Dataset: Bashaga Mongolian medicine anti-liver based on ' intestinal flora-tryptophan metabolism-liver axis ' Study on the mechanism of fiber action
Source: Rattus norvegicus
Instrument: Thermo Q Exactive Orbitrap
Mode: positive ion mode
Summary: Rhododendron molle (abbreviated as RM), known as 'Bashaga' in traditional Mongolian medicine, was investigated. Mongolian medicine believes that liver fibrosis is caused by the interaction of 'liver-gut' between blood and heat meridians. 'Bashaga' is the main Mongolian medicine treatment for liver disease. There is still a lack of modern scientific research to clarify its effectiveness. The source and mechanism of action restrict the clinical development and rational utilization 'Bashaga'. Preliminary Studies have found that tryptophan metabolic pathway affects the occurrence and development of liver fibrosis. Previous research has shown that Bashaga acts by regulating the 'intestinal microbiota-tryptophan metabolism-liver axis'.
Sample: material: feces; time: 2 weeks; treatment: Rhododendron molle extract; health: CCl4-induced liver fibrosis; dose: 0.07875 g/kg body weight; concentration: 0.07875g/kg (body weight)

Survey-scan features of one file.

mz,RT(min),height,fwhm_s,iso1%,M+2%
288.2028,2.79,5.3e5,8,-,-
268.1180,2.79,5.2e5,27,-,-
300.1554,2.79,5.1e5,15,-,-
224.1394,2.79,5.0e5,13,-,-
172.1334,2.79,4.9e5,10,-,-
180.0654,2.79,4.6e5,21,-,-
187.1443,2.79,4.5e5,8,-,-
301.1505,2.79,4.4e5,13,-,-
197.0925,2.79,4.3e5,13,-,-
312.1553,2.79,4.2e5,17,-,-
232.1183,2.79,4.1e5,15,-,-
172.0969,2.79,4.0e5,34,-,-
318.1658,2.79,4.0e5,15,-,-
294.1450,2.79,3.7e5,15,-,-
142.0864,2.79,3.6e5,19,-,-
114.0665,2.79,3.6e5,10,-,-
185.0922,2.79,3.5e5,10,-,-
167.0823,2.79,3.5e5,36,-,-
284.1492,2.79,3.5e5,15,-,-
236.1030,2.79,3.4e5,23,-,-
359.1814,2.79,3.4e5,13,-,-
255.0976,2.79,3.3e5,8,-,-
276.1442,2.79,3.3e5,17,-,-
168.1021,2.79,3.2e5,17,-,-
173.1287,2.79,3.2e5,15,-,-
306.1453,2.79,3.0e5,17,-,-
306.1551,2.79,2.9e5,8,-,-
278.1601,2.79,2.7e5,10,-,-
124.0761,2.79,2.6e5,8,-,-
134.0602,2.79,2.6e5,19,-,-
251.1026,2.79,2.6e5,13,-,-
224.1282,2.82,2.3e6,10,-,-
152.0569,2.82,2.3e6,10,-,-
261.1446,2.82,2.3e6,10,-,-
262.1109,2.82,2.1e6,8,20,-
144.0657,2.82,2.1e6,10,-,-
121.0651,2.82,2.0e6,8,-,-
194.1178,2.82,2.0e6,8,-,-
167.1181,2.82,1.6e6,8,-,-
274.1399,2.82,1.6e6,10,-,-
137.1075,2.82,1.5e6,6,-,-
225.1235,2.82,1.4e6,23,-,-
186.0763,2.82,1.4e6,17,-,-
218.1388,2.82,1.3e6,13,-,-
313.1759,2.82,1.2e6,15,-,-
246.1449,2.82,1.2e6,13,-,-
285.1446,2.82,1.1e6,13,-,-
229.1185,2.82,1.1e6,15,-,-
216.1596,2.82,1.1e6,8,-,-
257.1134,2.82,1.0e6,13,-,-
286.1399,2.82,1.0e6,13,-,-
294.1183,2.82,1.0e6,8,-,-
242.1136,2.82,9.0e5,13,-,-
300.1918,2.82,8.6e5,10,-,-
211.1079,2.82,8.6e5,19,-,-
241.1184,2.82,8.1e5,21,-,-
342.1548,2.82,7.6e5,11,-,-
269.1134,2.82,7.4e5,15,-,-
287.1602,2.82,7.4e5,15,-,-
256.1292,2.82,7.2e5,13,-,-
343.1866,2.82,7.1e5,21,-,-
242.1025,2.82,7.0e5,17,-,-
296.1606,2.82,6.7e5,13,-,-
298.1763,2.82,6.6e5,15,-,-
341.1710,2.82,6.5e5,15,-,-
271.1291,2.82,6.4e5,15,-,-
284.1606,2.82,6.3e5,17,-,-
270.1338,2.82,6.2e5,13,-,-
238.1074,2.82,6.2e5,21,-,-
216.1345,2.82,6.0e5,13,-,-
373.1973,2.82,6.0e5,8,-,-
230.1025,2.82,6.0e5,15,-,-
151.0616,2.82,5.9e5,15,-,-
254.1024,2.82,5.9e5,10,-,-
207.1130,2.82,5.8e5,19,-,-
213.1346,2.82,5.7e5,11,-,-
132.0957,2.82,5.5e5,8,-,-
240.1343,2.82,5.3e5,17,-,-
258.1451,2.82,5.1e5,13,-,-
272.1607,2.82,4.6e5,21,-,-
210.0763,2.82,4.6e5,13,-,-
111.0445,2.82,4.6e5,15,-,-
127.0392,2.82,4.5e5,17,-,-
259.1653,2.82,4.5e5,17,-,-
285.1562,2.82,4.2e5,10,-,-
254.1863,2.82,3.9e5,13,-,-
328.1503,2.82,3.8e5,13,-,-
399.1760,2.82,3.8e5,11,-,-
289.1758,2.82,3.7e5,27,-,-
252.1344,2.82,3.6e5,15,-,-
193.0974,2.82,3.3e5,17,-,-
222.1126,2.82,3.3e5,15,-,-
129.0661,2.82,3.3e5,8,-,-
369.1661,2.82,3.2e5,11,-,-
327.1551,2.82,3.2e5,25,-,-
153.0548,2.82,3.0e5,57,-,-
285.1081,2.82,2.4e5,8,-,-
314.1601,2.82,2.4e5,13,-,-
355.1865,2.86,2.3e6,11,-,-
148.0394,2.86,1.9e6,13,-,-
180.1021,2.86,1.9e6,13,-,-
212.0919,2.86,1.6e6,15,-,-
232.0268,2.86,1.3e6,8,-,-
214.1187,2.86,1.3e6,15,-,-
194.0813,2.86,1.0e6,15,-,-
183.1130,2.86,8.6e5,11,-,-
253.0820,2.86,7.1e5,10,-,-
264.1343,2.86,7.1e5,17,-,-
260.1494,2.86,6.8e5,15,-,-
282.1450,2.86,6.3e5,13,-,-
239.1027,2.86,5.4e5,15,-,-
160.0969,2.86,5.2e5,10,-,-
354.2023,2.86,5.0e5,13,-,-
301.1397,2.86,4.1e5,17,-,-
339.1552,2.86,3.7e5,23,-,-
266.1500,2.86,3.2e5,25,-,-
312.1918,2.86,3.1e5,26,-,-
129.1025,2.86,2.5e5,17,-,-
215.1392,2.89,1.8e6,11,-,-
254.1387,2.89,1.8e6,13,-,-
217.1549,2.89,1.5e6,11,-,-
228.1344,2.89,1.4e6,13,-,-
184.1082,2.89,1.3e6,8,-,-
253.1547,2.89,1.2e6,19,-,-
256.1181,2.89,9.0e5,21,-,-
252.1231,2.89,7.6e5,19,-,-
169.0973,2.89,6.9e5,19,-,-
310.1763,2.89,4.9e5,13,-,-
266.1387,2.89,4.5e5,23,-,-
309.1446,2.89,4.2e5,32,-,-
278.1502,2.89,4.1e5,13,-,-
216.0868,2.89,3.3e5,8,-,-
177.1024,2.89,3.2e5,8,-,-
263.1029,2.89,3.1e5,21,-,-
281.1134,2.89,2.9e5,23,-,-
325.1396,2.89,2.4e5,23,-,-
113.9683,2.89,2.4e5,32,-,-
251.1391,2.93,1.4e6,21,-,-
281.1497,2.93,1.4e6,17,-,-
280.1658,2.93,1.4e6,8,-,-
234.1239,2.93,8.6e5,11,-,-
154.0864,2.93,6.4e5,15,-,-
110.5221,2.93,5.9e5,6,-,-
241.1547,2.93,5.2e5,23,-,-
117.9599,2.93,4.2e5,40,-,-
204.1596,2.93,3.6e5,17,-,-
235.1078,2.93,3.3e5,23,-,-
213.0871,2.93,3.2e5,23,-,-
326.2074,2.93,2.4e5,38,-,-
248.1143,2.96,2.1e6,9,-,-
167.0565,2.96,1.2e6,9,-,-
115.9644,2.96,9.7e5,34,-,-
279.1341,2.96,9.6e5,13,-,-
200.0918,2.96,7.0e5,13,-,-
154.0500,2.96,7.0e5,17,-,-
181.1337,2.96,5.5e5,13,-,-
270.1450,2.96,4.7e5,17,-,-
311.1237,2.96,4.3e5,17,-,-
238.1438,2.96,3.7e5,17,-,-
326.1710,2.96,3.5e5,17,-,-
315.1915,2.96,3.5e5,15,-,-
323.1603,2.96,3.4e5,28,-,-
332.1819,2.96,2.6e5,19,-,-
137.9643,2.96,2.5e5,11,-,-
352.1869,2.96,2.3e5,26,-,-
308.1604,2.96,2.2e5,15,-,-
351.1552,2.96,2.2e5,26,-,-
227.9954,3.00,2.2e6,6,-,-
103.0547,3.00,2.0e6,6,-,-
131.0494,3.00,1.9e6,6,-,-
260.1606,3.00,1.2e6,11,-,-
208.1334,3.00,9.8e5,13,-,-
219.1340,3.00,9.7e5,11,-,-
276.1342,3.00,8.1e5,25,-,-
199.1443,3.00,7.1e5,13,-,-
148.1122,3.00,6.9e5,11,-,-
242.1500,3.00,6.7e5,11,-,-
102.0136,3.00,5.0e5,60,-,-
206.1177,3.00,4.7e5,6,-,-
301.1758,3.00,4.3e5,23,-,-
355.1503,3.00,4.3e5,15,-,-
221.0922,3.00,4.2e5,19,-,-
350.1711,3.00,4.2e5,11,-,-
338.1710,3.00,4.0e5,21,-,-
282.1816,3.00,3.8e5,19,-,-
190.0863,3.00,3.7e5,9,-,-
280.1546,3.00,3.7e5,19,-,-
360.2132,3.00,3.5e5,24,-,-
355.1977,3.00,3.5e5,11,-,-
307.1655,3.00,3.1e5,26,-,-
176.9596,3.00,2.9e5,17,-,-
298.1649,3.00,2.2e5,9,-,-
233.1497,3.03,2.0e6,9,-,-
265.1548,3.03,1.9e6,11,-,-
111.9688,3.03,1.8e6,77,-,-
189.1236,3.03,1.6e6,11,-,-
203.1393,3.03,1.5e6,13,-,-
202.1076,3.03,9.2e5,11,-,-
114.9645,3.03,9.1e5,43,-,-
184.0970,3.03,8.1e5,23,-,-
